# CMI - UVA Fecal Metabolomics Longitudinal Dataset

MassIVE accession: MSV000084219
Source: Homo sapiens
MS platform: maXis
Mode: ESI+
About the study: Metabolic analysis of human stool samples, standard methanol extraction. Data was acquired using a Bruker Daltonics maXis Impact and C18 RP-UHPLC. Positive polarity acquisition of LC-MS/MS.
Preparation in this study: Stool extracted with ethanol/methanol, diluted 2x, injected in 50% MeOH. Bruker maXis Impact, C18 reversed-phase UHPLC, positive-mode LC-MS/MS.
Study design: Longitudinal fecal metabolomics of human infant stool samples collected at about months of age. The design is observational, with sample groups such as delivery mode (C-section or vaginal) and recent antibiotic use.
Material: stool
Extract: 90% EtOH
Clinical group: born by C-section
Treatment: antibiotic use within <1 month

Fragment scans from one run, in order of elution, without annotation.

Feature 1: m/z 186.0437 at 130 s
84.9595 100
86.9570 8
100.0257 10
102.9668 10
110.0394 9
113.9621 9
117.9794 14
118.9406 13
121.9863 9
136.9583 9
141.9604 9
157.0528 11
163.0276 13
179.0158 9

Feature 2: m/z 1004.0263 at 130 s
84.9581 17
89.1060 8
241.9085 9
333.0675 9
353.0058 9
370.8617 10
450.8316 8
455.8826 9
479.0091 7
814.7581 7
850.4099 8
943.9913 100
945.0044 31
946.0244 8

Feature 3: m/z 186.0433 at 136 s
84.9590 100
95.0493 17
113.9629 14
116.9720 13
141.0856 16
141.1261 14
141.9597 31
143.9998 16
145.9303 20
149.0083 17
163.0310 23
163.1218 14
163.9306 16
167.0187 14

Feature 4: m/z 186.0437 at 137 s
81.0727 7
84.9594 100
102.9686 13
105.0309 8
114.9571 7
125.9878 9
127.9540 7
140.0049 10
143.9962 13
148.9766 8
159.9707 13
163.0302 10
177.0061 7
180.0341 8

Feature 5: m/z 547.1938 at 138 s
126.0542 24
155.1179 14
188.9596 12
224.8968 12
233.0767 12
247.9318 13
305.9337 13
326.7787 17
337.1051 100
338.1234 21
409.0982 13
411.0020 17
411.2372 15
416.2030 16

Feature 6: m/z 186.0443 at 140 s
84.9593 100
128.9539 7
132.9691 11
133.0492 9
140.0235 9
143.9586 9
143.9957 24
144.9552 9
153.0580 9
153.0882 15
156.0341 10
159.9701 14
164.9755 8
168.9820 9

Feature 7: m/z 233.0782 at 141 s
84.9578 33
100.9314 6
102.9708 9
105.0323 7
118.9735 7
121.0639 5
143.9927 17
144.9597 8
161.9790 6
162.0082 12
190.9659 15
209.0344 8
223.0669 8
233.0803 100

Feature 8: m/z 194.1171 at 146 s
100.9905 10
105.0330 14
106.9969 10
118.9352 9
120.0216 11
123.0434 13
129.0522 10
130.9662 13
135.0462 74
148.9790 19
151.9545 11
159.0829 16
183.0094 11
194.1191 100

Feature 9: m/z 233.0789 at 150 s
86.0963 15
97.0621 5
105.0380 13
125.9805 5
137.0693 5
144.0439 4
146.9724 5
153.0955 5
163.0247 6
171.0217 7
180.0205 4
191.0446 6
215.0426 6
233.0802 100

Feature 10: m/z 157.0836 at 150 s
97.0663 31
98.0306 17
98.9538 15
103.0046 19
106.9915 10
110.9751 12
115.9734 8
118.0169 16
125.0343 17
131.0507 11
133.9742 12
138.9546 8
140.0685 9
157.0819 100

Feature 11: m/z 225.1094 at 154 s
105.0339 23
121.0406 17
132.1032 17
136.0875 18
149.0952 21
179.9734 20
184.9708 17
185.0679 17
199.0446 28
205.0175 21
206.1147 18
207.0997 19
211.0933 18
225.1087 100

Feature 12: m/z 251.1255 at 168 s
85.0273 6
107.0468 4
137.0956 3
140.1063 3
141.0836 5
142.0742 4
143.0681 4
162.1090 9
211.1126 8
233.0850 4
243.1071 4
244.1138 4
249.1197 6
251.1249 100

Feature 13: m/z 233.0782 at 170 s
118.0724 18
125.0982 33
132.9965 16
143.1061 19
156.0756 16
161.0981 18
168.0747 20
181.0359 18
183.0665 21
187.1319 17
197.1186 43
209.0677 16
223.1013 17
233.0779 100

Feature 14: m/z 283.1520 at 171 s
85.0302 40
92.0486 36
109.0646 38
112.0875 44
124.0855 69
155.0717 36
159.0793 36
172.0649 55
189.0961 56
204.1517 47
222.0355 57
265.1465 67
281.0855 44
283.1499 100

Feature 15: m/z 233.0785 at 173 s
86.0952 8
100.9901 9
112.9930 10
119.0874 11
125.0977 9
126.0888 8
145.0522 9
154.0577 9
156.1013 14
161.1187 11
177.0264 8
180.0517 9
193.0802 9
233.0787 100

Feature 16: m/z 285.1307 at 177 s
83.0849 10
105.0713 10
109.0675 13
114.0656 16
123.0758 13
141.1067 10
144.0793 13
206.1620 10
223.1359 13
252.1771 13
255.1794 10
265.1511 11
266.1388 17
285.1334 100

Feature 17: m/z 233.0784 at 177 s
84.9598 12
85.0281 12
92.0583 13
109.1039 13
133.0991 12
171.1166 12
173.1348 15
183.1218 13
186.1267 14
190.9622 12
192.0928 15
209.0655 18
217.1078 18
233.0816 100

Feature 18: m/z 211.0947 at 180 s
105.0315 39
106.0349 16
107.0468 14
113.8517 12
123.0795 16
130.0519 11
135.0737 13
149.0585 100
150.0608 21
150.0960 10
159.0377 10
192.0871 10
194.0801 17
211.0921 67

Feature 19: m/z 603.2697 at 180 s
153.0207 10
165.0223 3
171.0323 7
191.0374 4
209.0493 22
227.0600 42
228.0625 5
245.0696 50
246.0736 4
263.0806 42
415.1643 100
416.1688 18
417.1694 8
433.1706 5

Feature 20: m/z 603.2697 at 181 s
123.0409 8
151.0388 13
181.0508 9
195.0301 9
209.0481 16
227.0594 34
245.0703 40
263.0803 27
293.1337 7
415.1659 100
416.1707 9
427.1647 8
433.1791 9
601.3183 10

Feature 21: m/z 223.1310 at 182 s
106.0378 11
109.1021 10
120.0800 10
123.0533 10
133.0678 12
137.0584 13
139.1085 9
145.0133 8
162.0869 11
189.1340 17
190.9950 10
204.1523 10
207.1403 12
223.1338 100

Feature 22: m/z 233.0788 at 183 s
105.0360 13
113.0866 6
119.0865 8
139.1164 7
147.0013 9
149.9404 7
159.0713 7
190.1093 7
197.1557 7
202.0656 6
202.0841 6
220.0952 10
224.8418 10
233.0803 100

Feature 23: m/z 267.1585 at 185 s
97.9939 15
123.0808 30
137.0955 15
142.9908 18
144.0823 28
167.1069 21
183.1003 32
198.0730 15
198.1237 15
201.0576 16
207.1432 21
209.1198 28
250.1491 17
267.1556 100

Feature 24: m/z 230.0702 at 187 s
77.0374 12
105.0331 100
106.0371 16
145.0169 7
149.0603 23
150.0629 29
160.9908 14
163.0269 10
179.0020 17
197.0117 20
207.0542 12
215.0232 23
225.0648 8
230.0697 32

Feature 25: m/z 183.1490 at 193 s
81.9423 16
82.0637 15
95.0449 18
97.0641 15
97.9656 55
117.9757 15
122.1046 15
127.0157 27
133.1033 15
141.9593 15
141.9780 18
156.1382 100
170.0396 15
183.1474 89

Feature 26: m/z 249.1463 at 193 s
84.9391 7
105.0310 10
105.0712 9
145.0340 7
150.0392 8
176.0648 8
179.0015 7
181.0352 10
183.0413 9
193.0475 8
194.0709 8
206.1498 7
234.1749 8
249.1478 100

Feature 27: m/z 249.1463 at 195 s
83.0823 21
95.0834 12
107.0836 12
111.1073 11
117.0666 11
126.0330 12
160.0747 15
161.0768 10
167.0728 10
178.9947 10
206.1227 10
221.0740 14
247.0859 13
249.1488 100

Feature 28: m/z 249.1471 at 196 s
81.0333 23
101.0612 19
105.0310 16
118.9383 17
123.0769 22
128.9842 27
132.9594 18
139.0730 18
147.0305 16
157.0120 17
165.9915 17
200.1018 22
244.0587 17
249.1441 100

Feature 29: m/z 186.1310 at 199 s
77.0074 13
84.9599 37
89.0414 26
98.9820 15
115.9632 13
117.9819 19
127.0731 14
127.0961 19
142.0035 17
145.1032 18
146.0525 14
163.1147 100
164.0358 14
181.1266 14

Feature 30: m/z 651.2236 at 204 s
83.0858 3
123.0773 3
163.0864 3
210.0497 3
225.0805 3
234.9681 3
335.1902 10
337.1036 100
337.2320 3
338.1130 20
339.1246 4
408.8830 3
475.3456 3
504.1551 3

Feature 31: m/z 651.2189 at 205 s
188.0787 3
335.1799 11
337.1049 100
338.1075 25
339.9465 3
351.1589 4
377.3098 4
386.2861 5
437.1076 5
473.3160 4
521.1714 5
582.9751 3
648.3915 5
649.3666 6

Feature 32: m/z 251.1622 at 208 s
84.0795 11
108.9733 11
123.0407 12
151.0059 11
151.0698 11
157.0970 19
164.0685 11
205.1097 16
219.1190 16
220.1096 13
229.0906 29
233.0825 15
238.0962 13
251.1621 100

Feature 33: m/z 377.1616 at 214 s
105.0328 5
160.9913 8
179.0027 9
197.0127 6
197.0827 12
206.0894 6
215.0222 6
258.1016 100
259.1064 6
295.0830 4
313.0956 3

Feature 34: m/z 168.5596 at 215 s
77.0380 17
80.0568 5
96.9929 9
98.0582 4
105.0332 100
113.0665 5
115.0037 7
131.0013 14
133.0136 4
150.0938 4
151.0301 9
157.0497 9
165.0038 4
166.0570 21

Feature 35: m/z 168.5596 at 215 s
78.0383 4
81.0245 4
84.9610 3
95.0869 4
105.0323 100
107.0876 3
109.0664 4
110.9720 5
112.9908 22
133.0143 4
147.0339 4
157.0318 3
157.0539 9
166.0578 20

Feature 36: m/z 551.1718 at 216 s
160.9905 55
161.9935 9
179.0015 37
197.0131 65
215.0223 42
277.0704 11
295.0856 18
313.0519 10
313.0968 17
331.0629 100
332.0653 16
333.0587 26
515.1964 30
516.2009 12

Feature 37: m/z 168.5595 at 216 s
84.9602 4
105.0332 100
106.0344 14
111.0703 4
112.9887 7
115.0075 4
126.0522 4
131.0040 7
141.0511 7
157.0503 7
163.0306 4
165.0408 4
165.9668 4
166.0577 20

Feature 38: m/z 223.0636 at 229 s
105.0354 19
143.1090 17
146.0313 14
162.9681 20
190.9991 95
192.0015 17
195.1552 13
206.1544 23
207.0331 100
208.0280 14
209.0115 87
212.9849 15
214.9823 18
223.0628 91

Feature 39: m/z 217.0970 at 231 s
77.0376 13
83.0850 14
85.0620 14
105.0334 89
106.0339 18
133.9673 14
160.0575 16
160.9855 13
179.9757 22
186.0402 17
193.0008 27
195.0485 15
197.0790 19
217.1005 100

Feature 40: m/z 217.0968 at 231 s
84.9618 9
105.0336 56
113.0901 11
123.0649 11
133.9670 9
145.0945 10
160.9878 10
165.0017 10
172.0301 10
181.1577 10
190.1397 10
197.0132 14
207.1313 9
217.0997 100

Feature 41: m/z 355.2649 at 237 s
81.0682 16
107.0836 12
121.0992 13
123.1157 13
167.1066 22
203.0747 9
211.1488 12
217.0704 9
229.1654 11
239.1752 13
280.0764 9
353.0993 10
353.1569 100
355.2687 54

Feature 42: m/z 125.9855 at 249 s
84.9610 100
85.9604 19
97.9888 22
107.0840 14
110.9751 14
120.9792 11
121.0545 18

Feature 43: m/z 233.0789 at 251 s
84.9584 20
95.0861 16
96.9788 9
100.9909 6
105.0350 10
118.9716 8
122.1133 11
161.0675 13
168.9521 11
169.0428 9
185.9672 10
190.9663 8
191.1068 8
233.0803 100

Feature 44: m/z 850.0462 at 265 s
230.9272 6
245.9370 10
246.9202 11
260.2110 6
288.0115 6
441.0394 6
523.9384 6
563.9605 7
655.9648 10
675.9619 10
690.8140 8
808.0023 100
808.5316 7
850.0386 10

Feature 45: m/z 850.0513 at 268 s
167.9391 7
208.9010 5
245.9366 14
319.9307 6
437.1947 9
451.9539 11
471.9339 5
524.9422 5
655.9904 9
675.9714 6
675.9993 6
807.9205 6
808.0040 100
809.0027 20

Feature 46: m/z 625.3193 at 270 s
211.0907 8
212.9158 9
227.9254 10
243.9431 10
244.9242 9
245.9375 10
274.9343 10
287.9461 8
331.9527 9
437.2057 10
540.0073 12
622.0306 100
623.0296 20
625.3244 92

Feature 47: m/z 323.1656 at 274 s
107.0490 19
121.0650 10
133.0632 19
157.0999 11
159.0816 11
161.0578 15
175.0756 11
176.0845 49
188.0835 13
191.1041 10
321.1153 10
321.1992 11
321.2583 11
323.1612 100

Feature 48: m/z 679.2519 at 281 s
105.0316 6
189.0433 5
225.9434 5
313.9948 5
337.1042 46
338.1064 22
365.0896 5
365.1362 100
366.1411 17
366.2541 4
389.0501 8
441.3061 4
529.0266 4
677.0585 4

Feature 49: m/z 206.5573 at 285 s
77.0381 10
81.0326 2
81.0577 2
105.0325 100
106.0360 13
109.0633 2
117.0030 3
150.9861 4
160.9883 10
179.0018 14
194.9712 3
197.0112 20
198.0148 3
204.0518 2

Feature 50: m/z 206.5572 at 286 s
77.0370 6
95.0485 10
103.0950 3
105.0334 100
111.8904 3
117.0008 8
138.0535 4
147.9831 3
160.9888 6
179.0007 32
184.0023 5
195.0488 4
197.0129 15
202.0017 4

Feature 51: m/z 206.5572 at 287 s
81.0302 7
83.0880 6
87.0454 8
105.0336 100
119.0833 5
123.0825 6
149.0587 5
160.9913 26
165.9642 5
179.0010 17
180.0023 5
195.0488 17
197.0141 28
202.0039 4

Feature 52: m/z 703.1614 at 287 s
149.0604 18
160.9901 25
179.0007 20
197.0124 23
215.0220 13
267.0554 9
285.0662 6
371.0801 4
389.0497 21
390.0481 4
391.0441 4
407.0574 100
408.0612 25
409.0555 27

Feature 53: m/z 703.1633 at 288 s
105.0318 13
149.0603 26
160.9906 39
179.0010 20
197.0122 33
215.0216 9
267.0614 14
389.0426 16
389.1826 6
391.0368 7
407.0567 100
408.0531 22
409.0549 25
410.0549 18

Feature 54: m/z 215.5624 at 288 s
83.0852 14
105.0005 13
105.0335 100
107.0866 10
123.0793 11
124.0856 9
153.0065 10
157.0505 12
160.9914 38
174.1533 12
179.0057 39
195.0530 10
197.0132 50
198.0075 16

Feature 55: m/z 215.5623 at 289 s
84.9918 13
105.0318 100
106.0370 27
117.0022 26
147.9844 15
149.9376 31
156.0071 14
160.9930 28
173.1579 16
174.1630 22
176.9268 15
178.9985 66
193.0055 31
197.0124 55

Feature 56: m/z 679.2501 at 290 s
149.0576 4
227.1503 3
301.0644 3
337.1056 57
338.1093 9
363.2169 3
365.1359 100
366.1361 15
367.2511 3
437.2121 4
470.0486 3
581.0151 3
619.2404 4
635.1967 3

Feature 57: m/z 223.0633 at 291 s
83.0851 21
93.9722 21
100.9661 22
105.0330 100
141.9518 29
160.9851 46
164.0814 24
180.9814 30
181.0476 25
187.1148 32
191.0012 47
194.9841 24
202.1205 35
207.0335 73

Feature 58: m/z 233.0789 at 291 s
77.0395 100
84.9546 62
100.9893 85
169.0648 87
171.0128 85
176.1993 82
182.0269 55
192.9319 72
209.0287 82
215.0202 82

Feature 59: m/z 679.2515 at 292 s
115.0465 4
133.0979 4
160.9934 6
161.1287 5
171.1031 4
229.1579 4
337.1046 70
358.1436 5
365.1350 100
366.1374 21
367.2018 4
373.1987 4
559.9860 4
635.1966 6

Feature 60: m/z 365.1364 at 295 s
95.0151 5
125.1291 6
143.1004 5
144.9841 6
149.0595 7
160.9993 7
256.0472 5
257.0877 6
263.1455 5
267.1546 5
341.1035 6
341.1393 11
354.6574 6
365.1358 100
